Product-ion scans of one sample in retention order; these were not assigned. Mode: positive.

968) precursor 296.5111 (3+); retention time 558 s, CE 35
- 40-100%: 290.904
- 10-40%: 279.349 285.316 311.869 353.883 362.773 371.630 380.438
- 0-10%: 249.196 372.395

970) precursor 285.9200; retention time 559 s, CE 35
- 40-100%: 277.183
- 10-40%: 251.292 254.024
- 0-10%: 147.054 229.887 267.252 274.809 279.769

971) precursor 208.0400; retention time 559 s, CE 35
- 40-100%: 166.875 172.867 198.868
- 10-40%: 132.934 135.837 152.039 179.994 185.075 191.054 202.158

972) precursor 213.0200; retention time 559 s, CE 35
- 40-100%: 171.839 205.003
- 10-40%: 155.175 181.122 191.790 195.202
- 0-10%: 134.835 157.123 177.096

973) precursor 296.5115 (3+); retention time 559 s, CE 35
- 40-100%: 285.264 290.923 380.522
- 10-40%: 279.409 311.745 353.753 362.793 371.743
- 0-10%: 354.477 372.396

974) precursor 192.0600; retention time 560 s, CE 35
- 40-100%: 146.992 150.824 155.911 170.176
- 10-40%: 168.796 171.049 174.165 182.928
- 0-10%: 145.999

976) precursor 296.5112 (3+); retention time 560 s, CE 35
- 40-100%: 285.292 290.972
- 10-40%: 279.431 311.833 353.926 362.634 371.931 380.480
- 0-10%: 216.141 249.263

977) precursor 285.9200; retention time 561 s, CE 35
- 40-100%: 254.024 277.229
- 10-40%: 270.242 274.916 277.853
- 0-10%: 147.033 231.159 248.108 268.257 270.970

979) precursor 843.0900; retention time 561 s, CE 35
- 40-100%: 364.155

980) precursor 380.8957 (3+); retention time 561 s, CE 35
- 40-100%: 311.872 369.463 489.102 519.498
- 10-40%: 365.309 371.955 429.477 507.182 520.522 622.386

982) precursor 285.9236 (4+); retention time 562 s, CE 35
- 40-100%: 277.322 311.904
- 10-40%: 234.631 251.178 253.999 270.384 326.308 332.421 338.449 382.455

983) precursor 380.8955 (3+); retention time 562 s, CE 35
- 40-100%: 311.862 489.132 519.418
- 10-40%: 251.335 369.385 429.317 498.063 507.220 520.523 622.409

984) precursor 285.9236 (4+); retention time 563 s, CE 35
- 40-100%: 277.286 311.927 326.475 338.491
- 10-40%: 234.748 251.184 253.963 270.404 332.462 380.366

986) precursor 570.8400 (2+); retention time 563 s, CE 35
- 40-100%: 489.041 562.274 857.730
- 10-40%: 498.087 535.804 562.982 622.413 729.707 858.638 887.597

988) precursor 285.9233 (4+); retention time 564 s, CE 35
- 40-100%: 251.299 277.494 326.412 338.458
- 10-40%: 254.066 270.314 276.865 311.724 312.367 332.444

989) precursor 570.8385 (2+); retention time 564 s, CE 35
- 40-100%: 489.016 562.350
- 10-40%: 415.394 489.684 622.733 729.861 857.662 858.725 887.712
- 0-10%: 741.651

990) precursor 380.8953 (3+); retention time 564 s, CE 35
- 40-100%: 311.843 489.168 519.423
- 10-40%: 251.253 365.389 369.416 429.579 498.129 507.097 622.504

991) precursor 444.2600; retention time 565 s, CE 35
- 40-100%: 380.336
- 10-40%: 231.145 266.293 380.971 435.971
- 0-10%: 426.686

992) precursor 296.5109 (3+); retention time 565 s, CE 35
- 40-100%: 290.996
- 10-40%: 285.337 311.950 380.587
- 0-10%: 279.518 284.712 353.990 362.723 371.710

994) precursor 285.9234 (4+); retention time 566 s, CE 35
- 40-100%: 277.303 311.910 326.328
- 10-40%: 234.611 251.306 254.082 270.385 332.544 338.412 380.497

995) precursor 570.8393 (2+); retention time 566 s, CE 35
- 40-100%: 488.810 489.541 519.419 562.197 857.627
- 10-40%: 284.245 382.383 433.900 497.777 553.713

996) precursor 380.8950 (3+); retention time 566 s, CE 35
- 40-100%: 311.832 489.075 519.441
- 10-40%: 251.245 369.505 371.440 429.542 498.154 507.091 622.407

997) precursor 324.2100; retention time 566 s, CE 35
- 40-100%: 268.231
- 10-40%: 315.318

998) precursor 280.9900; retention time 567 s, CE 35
- 40-100%: 239.873

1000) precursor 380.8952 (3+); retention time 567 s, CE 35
- 40-100%: 311.876 489.120 519.411
- 10-40%: 251.331 369.508 371.466 429.529 498.549 507.072 622.464

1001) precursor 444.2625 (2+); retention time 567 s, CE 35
- 40-100%: 380.428
- 10-40%: 231.187 622.463 623.408
- 0-10%: 311.771 371.560 435.615 759.558

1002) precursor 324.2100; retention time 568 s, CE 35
- 40-100%: 268.171 315.345

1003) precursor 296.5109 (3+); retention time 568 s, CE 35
- 40-100%: 290.932
- 10-40%: 285.455 311.886 380.566
- 0-10%: 279.283 284.761 354.050 362.739 371.676

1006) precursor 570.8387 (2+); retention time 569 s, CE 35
- 40-100%: 489.102 562.234 857.670
- 10-40%: 498.171 519.301 563.076 729.593 858.658 887.558
- 0-10%: 622.593

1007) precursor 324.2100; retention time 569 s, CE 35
- 40-100%: 268.156
- 10-40%: 306.801
- 0-10%: 212.034

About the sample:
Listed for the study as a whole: food metagenome, blank sample
Acquired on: LTQ-FT (Thermo Fisher Scientific)
Run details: organism: food metagenome; food: Cheeses (processed)
Title: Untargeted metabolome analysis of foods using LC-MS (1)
